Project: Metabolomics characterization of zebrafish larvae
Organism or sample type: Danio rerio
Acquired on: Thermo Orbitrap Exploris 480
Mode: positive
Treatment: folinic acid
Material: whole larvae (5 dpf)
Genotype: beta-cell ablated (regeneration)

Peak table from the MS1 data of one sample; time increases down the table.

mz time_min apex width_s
81.045 9.12 4.7e5 24
502.815 9.12 3.4e5 11
652.745 9.12 3.3e5 12
750.722 9.12 2.8e5 7
99.055 9.12 2.2e5 3
654.744 9.12 2.0e5 11
892.726 9.12 2.0e5 11
329.966 9.12 1.3e5 8
182.964 9.12 1.3e5 9
602.791 9.12 1.3e5 9
786.757 9.12 1.2e5 11
474.802 9.12 1.1e5 9
798.743 9.12 9.3e4 8
752.762 9.12 8.3e4 11
728.801 9.13 7.4e5 10
696.774 9.13 6.9e5 5
668.761 9.13 6.7e5 5
794.748 9.13 6.6e5 4
826.776 9.13 6.5e5 4
518.830 9.13 6.5e5 10
616.809 9.13 6.4e5 10
206.886 9.13 5.1e5 12
315.879 9.13 4.8e5 6
862.715 9.13 4.4e5 11
695.781 9.13 3.8e5 5
714.783 9.13 3.7e5 5
319.873 9.13 3.6e5 5
420.852 9.13 3.6e5 11
744.772 9.13 3.5e5 3
609.810 9.13 3.4e5 6
710.827 9.13 3.3e5 4
812.761 9.13 3.3e5 5
83.224 9.13 3.3e5 5
192.907 9.13 3.3e5 7
738.761 9.13 3.2e5 6
688.777 9.13 2.6e5 5
736.778 9.13 2.6e5 5
334.919 9.13 2.4e5 8
236.931 9.13 2.4e5 5
488.836 9.13 2.4e5 5
793.765 9.13 2.3e5 5
835.751 9.13 2.2e5 4
842.749 9.13 2.2e5 6
611.809 9.13 2.1e5 5
360.812 9.13 2.1e5 7
686.788 9.13 2.0e5 6
707.788 9.13 2.0e5 4
806.806 9.13 2.0e5 7
670.758 9.13 2.0e5 7
221.897 9.13 2.0e5 6
80.534 9.13 1.9e5 5
788.749 9.13 1.8e5 4
743.785 9.13 1.8e5 7
828.778 9.13 1.8e5 3
511.833 9.13 1.7e5 6
604.760 9.13 1.7e5 5
413.856 9.13 1.7e5 5
785.767 9.13 1.7e5 7
516.810 9.13 1.6e5 10
125.918 9.13 1.6e5 12
208.884 9.13 1.5e5 7
687.789 9.13 1.5e5 9
294.880 9.13 1.5e5 7
682.761 9.13 1.5e5 7
865.713 9.13 1.5e5 7
472.823 9.13 1.4e5 11
768.735 9.13 1.3e5 10
709.786 9.13 1.3e5 7
807.764 9.13 1.2e5 5
815.772 9.13 1.2e5 6
178.878 9.13 1.1e5 9
746.269 9.13 1.1e5 5
83.724 9.13 1.1e5 7
508.781 9.13 1.0e5 13
646.793 9.13 9.6e4 7
700.767 9.13 9.3e4 6
516.868 9.13 9.1e4 5
782.731 9.13 9.0e4 9
664.789 9.13 9.0e4 9
558.860 9.13 8.7e4 5
766.282 9.13 8.5e4 4
861.732 9.13 8.2e4 10
140.936 9.14 4.4e5 13
79.990 9.14 2.9e5 13
787.752 9.14 1.6e5 10
690.771 9.14 1.2e5 11
742.786 9.14 1.1e5 7
121.923 9.15 4.6e5 7
179.093 9.15 3.5e5 6
305.870 9.15 3.0e5 5
196.119 9.15 2.4e5 12
77.927 9.15 1.2e5 9
317.877 9.15 1.1e5 7
410.804 9.15 9.1e4 16
501.820 9.15 8.9e4 9
500.856 9.19 1.2e5 13
731.754 9.19 9.0e4 6
222.905 9.20 1.2e5 13
320.857 9.20 1.0e5 11
694.811 9.20 8.6e4 7
